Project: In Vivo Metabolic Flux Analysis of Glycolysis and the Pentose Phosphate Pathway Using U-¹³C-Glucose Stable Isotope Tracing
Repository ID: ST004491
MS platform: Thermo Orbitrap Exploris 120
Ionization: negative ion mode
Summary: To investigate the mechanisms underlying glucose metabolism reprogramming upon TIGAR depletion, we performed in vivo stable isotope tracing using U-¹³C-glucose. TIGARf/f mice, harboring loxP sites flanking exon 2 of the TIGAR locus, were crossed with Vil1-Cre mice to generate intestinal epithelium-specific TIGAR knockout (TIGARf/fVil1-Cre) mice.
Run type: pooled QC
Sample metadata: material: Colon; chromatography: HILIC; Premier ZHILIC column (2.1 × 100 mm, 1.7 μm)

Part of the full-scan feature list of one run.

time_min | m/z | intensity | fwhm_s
0.02 | 89.0244 | 1.5e5 | 6
0.02 | 76.9700 | 5.7e4 | 2
0.04 | 96.0203 | 6.0e4 | 2
0.04 | 104.0128 | 4.9e4 | 2
0.04 | 126.0309 | 3.0e4 | 4
0.04 | 84.9907 | 8.7e4 | 5
0.04 | 80.0016 | 7.5e4 | 2
0.04 | 121.9440 | 2.5e4 | 2
0.04 | 87.0451 | 2.4e4 | 5
0.06 | 114.0565 | 3.0e4 | 3
0.07 | 112.9856 | 1.3e5 | 4
0.07 | 128.0353 | 7.7e4 | 3
0.07 | 118.0159 | 5.8e4 | 2
0.07 | 96.0091 | 3.4e4 | 5
0.08 | 94.9806 | 1.4e5 | 4
0.08 | 104.0128 | 5.0e4 | 2
0.08 | 109.0156 | 4.1e4 | 5
0.09 | 134.8946 | 2.4e5 | 4
0.09 | 121.0156 | 6.3e4 | 4
0.09 | 78.9189 | 5.0e4 | 6
0.09 | 92.9280 | 3.7e4 | 15
0.10 | 145.0268 | 6.0e4 | 7
0.10 | 74.0247 | 5.2e4 | 5
0.10 | 121.9440 | 2.5e4 | 7
0.10 | 108.0315 | 2.3e4 | 5
0.10 | 102.0560 | 1.8e4 | 18
0.11 | 126.9050 | 5.3e4 | 4
0.11 | 116.0717 | 4.8e4 | 4
0.13 | 85.0295 | 7.7e4 | 7
0.13 | 119.9470 | 7.2e4 | 2
0.14 | 134.8946 | 2.6e5 | 4
0.14 | 112.9856 | 1.3e5 | 4
0.14 | 78.9189 | 5.0e4 | 2
0.14 | 96.0203 | 7.5e4 | 7
0.14 | 111.0200 | 4.4e4 | 8
0.15 | 128.0353 | 7.6e4 | 4
0.16 | 80.0016 | 8.4e4 | 7
0.16 | 119.9470 | 6.8e4 | 1
0.16 | 74.0247 | 5.4e4 | 7
0.17 | 89.0244 | 1.5e5 | 3
0.17 | 98.9490 | 6.7e4 | 16
0.18 | 78.9189 | 5.6e4 | 5
0.18 | 136.0265 | 3.7e4 | 7
0.19 | 94.9806 | 1.3e5 | 9
0.19 | 80.9169 | 4.8e4 | 4
0.21 | 118.0159 | 6.7e4 | 15
0.21 | 145.0268 | 6.6e4 | 7
0.21 | 121.9440 | 2.7e4 | 6
0.22 | 89.0244 | 1.5e5 | 2
0.22 | 96.0203 | 8.8e4 | 4
0.22 | 116.9308 | 3.0e4 | 1
0.22 | 79.0176 | 2.7e4 | 18
0.23 | 128.0353 | 7.7e4 | 4
0.24 | 80.0016 | 9.3e4 | 4
0.24 | 121.0156 | 7.3e4 | 8
0.24 | 117.9287 | 2.1e5 | 9
0.26 | 112.9856 | 1.2e5 | 4
0.26 | 136.0265 | 4.0e4 | 5
0.27 | 134.8946 | 2.5e5 | 6
0.27 | 94.9806 | 1.2e5 | 4
0.27 | 80.0016 | 9.2e4 | 5
0.27 | 88.0404 | 8.8e4 | 3
0.27 | 109.0156 | 5.4e4 | 12
0.28 | 112.0153 | 3.9e4 | 6
0.28 | 84.9907 | 8.7e4 | 12
0.29 | 96.0203 | 9.0e4 | 4
0.30 | 88.0404 | 8.8e4 | 5
0.30 | 130.0873 | 8.5e4 | 2
0.31 | 74.0247 | 5.2e4 | 6
0.31 | 99.9258 | 3.7e4 | 4
0.32 | 112.9856 | 1.3e5 | 3
0.32 | 85.0295 | 7.5e4 | 12
0.33 | 130.0873 | 8.3e4 | 2
0.33 | 89.0244 | 1.6e5 | 2
0.33 | 80.9168 | 1.6e5 | 2
0.33 | 78.9189 | 1.5e5 | 2
0.33 | 129.0557 | 7.2e4 | 18
0.33 | 85.0296 | 5.8e4 | 3
0.33 | 110.9758 | 2.0e4 | 2
0.33 | 129.0193 | 1.9e4 | 3
0.34 | 74.9908 | 2.1e5 | 2
0.34 | 93.0013 | 2.0e5 | 2
0.34 | 136.9914 | 2.6e4 | 6
0.34 | 79.0176 | 2.6e4 | 2
0.34 | 92.0216 | 2.5e4 | 2
0.34 | 139.0070 | 2.3e4 | 4
0.35 | 135.8948 | 1.2e5 | 3
0.35 | 108.0316 | 2.9e4 | 13
0.36 | 104.0131 | 5.0e4 | 2
0.36 | 141.0206 | 5.0e4 | 2
0.36 | 112.0153 | 3.7e4 | 4
0.36 | 114.0098 | 2.9e4 | 1
0.37 | 116.0254 | 1.5e5 | 1
0.37 | 142.0411 | 2.2e4 | 2
0.38 | 80.0016 | 9.1e4 | 5
0.38 | 96.0203 | 9.1e4 | 4
0.38 | 130.0411 | 4.8e4 | 2
0.38 | 144.0567 | 3.1e4 | 2
0.38 | 118.0410 | 2.2e4 | 1
0.38 | 89.0145 | 1.9e4 | 2
0.38 | 128.0353 | 9.1e4 | 8
0.38 | 121.0156 | 7.9e4 | 8
0.38 | 126.9956 | 6.9e4 | 1
0.38 | 158.0611 | 3.6e4 | 2
0.38 | 132.0567 | 3.4e4 | 1
0.38 | 129.0193 | 2.2e4 | 3
0.38 | 105.0458 | 2.2e4 | 2
0.39 | 136.0404 | 1.2e5 | 2
0.39 | 111.0200 | 1.1e5 | 11
0.39 | 84.9907 | 8.5e4 | 3
0.39 | 149.0608 | 7.4e4 | 3
0.39 | 79.0301 | 7.2e4 | 2
0.39 | 118.0411 | 4.0e4 | 2
0.40 | 152.0353 | 1.6e5 | 2
0.40 | 99.0451 | 5.2e4 | 3
0.40 | 112.0152 | 3.8e4 | 3
0.40 | 95.0502 | 2.8e4 | 2
0.41 | 112.9856 | 1.1e5 | 5
0.41 | 80.0016 | 9.1e4 | 2
0.41 | 132.0204 | 7.7e4 | 2
0.41 | 113.0179 | 7.0e4 | 2
0.41 | 150.0019 | 6.7e4 | 1
0.41 | 104.0128 | 5.9e4 | 7
0.41 | 113.0608 | 3.8e4 | 3
0.41 | 77.0145 | 3.7e4 | 4
0.41 | 97.0659 | 2.7e4 | 3
0.41 | 137.0607 | 2.2e4 | 3
0.42 | 89.0244 | 1.6e5 | 5
0.42 | 81.9757 | 1.4e5 | 2
0.42 | 108.9866 | 1.3e5 | 2
0.42 | 130.0874 | 8.5e4 | 13
0.42 | 146.0248 | 8.2e4 | 2
0.42 | 106.0411 | 8.1e4 | 2
0.42 | 109.0408 | 5.4e4 | 2
0.42 | 126.0309 | 3.3e4 | 19
0.42 | 94.0046 | 3.0e4 | 2
0.43 | 136.0166 | 1.2e5 | 2
0.43 | 135.8948 | 9.2e4 | 4
0.43 | 92.0254 | 6.0e4 | 8
0.43 | 118.0299 | 5.6e4 | 2
0.43 | 91.0302 | 2.0e4 | 6
0.43 | 122.0327 | 1.4e5 | 2
0.43 | 88.0404 | 8.7e4 | 2
0.43 | 151.0764 | 5.9e4 | 2
0.44 | 141.0169 | 1.7e5 | 4
0.44 | 128.0353 | 8.2e4 | 3
0.44 | 94.9806 | 7.2e4 | 10
0.44 | 74.0247 | 5.2e4 | 9
0.44 | 112.9993 | 3.1e4 | 17
0.44 | 94.0410 | 1.9e4 | 3
0.45 | 84.9907 | 1.7e5 | 3
0.45 | 136.0264 | 4.2e4 | 5
0.45 | 112.0153 | 4.0e4 | 5
0.45 | 76.9700 | 2.9e4 | 5
0.46 | 135.8948 | 1.1e5 | 2
0.46 | 96.0203 | 9.7e4 | 3
0.46 | 121.0156 | 8.5e4 | 10
0.46 | 132.9002 | 5.5e4 | 26
0.46 | 108.0455 | 3.0e4 | 2
0.46 | 71.0138 | 2.9e4 | 3
0.46 | 112.0405 | 2.3e4 | 4
0.47 | 123.0452 | 3.1e4 | 2
0.48 | 87.0451 | 2.9e4 | 22
0.48 | 83.0502 | 1.9e4 | 3
0.48 | 149.1336 | 1.9e4 | 3
0.48 | 109.0296 | 5.6e4 | 1
0.49 | 98.9490 | 2.0e5 | 1
0.49 | 71.0138 | 2.8e4 | 2
0.50 | 85.0043 | 2.6e5 | 4
0.50 | 153.0193 | 1.6e5 | 2
0.50 | 135.0424 | 1.0e5 | 17
0.50 | 96.0203 | 9.9e4 | 4
0.50 | 100.9461 | 6.6e4 | 2
0.50 | 147.9685 | 6.1e4 | 1
0.50 | 136.0264 | 4.3e4 | 3
0.50 | 90.0097 | 2.3e4 | 4
0.51 | 80.0016 | 9.7e4 | 7
0.51 | 118.0159 | 7.5e4 | 15
0.51 | 145.0268 | 7.2e4 | 17
0.51 | 140.0353 | 2.2e4 | 2
0.52 | 98.0248 | 5.9e4 | 46
0.52 | 107.0502 | 4.1e4 | 2
0.52 | 129.0193 | 3.4e4 | 8
0.53 | 143.1076 | 2.2e5 | 1
0.53 | 133.0142 | 8.5e4 | 12
0.53 | 125.0357 | 2.9e4 | 2
0.53 | 148.0403 | 2.1e4 | 2
0.53 | 71.0138 | 2.3e5 | 2
0.53 | 144.1110 | 1.3e5 | 1
0.53 | 85.0295 | 1.2e5 | 10
0.53 | 111.0088 | 1.0e5 | 1
0.53 | 83.0138 | 8.8e4 | 2
0.53 | 99.0087 | 7.2e4 | 1
0.53 | 155.1077 | 6.3e4 | 2
0.53 | 115.0037 | 4.8e4 | 10
0.53 | 106.0410 | 3.8e4 | 2
0.53 | 96.9696 | 3.4e4 | 2
0.53 | 98.9557 | 2.3e4 | 1
0.53 | 144.9918 | 2.0e4 | 1
0.53 | 108.0455 | 2.0e4 | 2
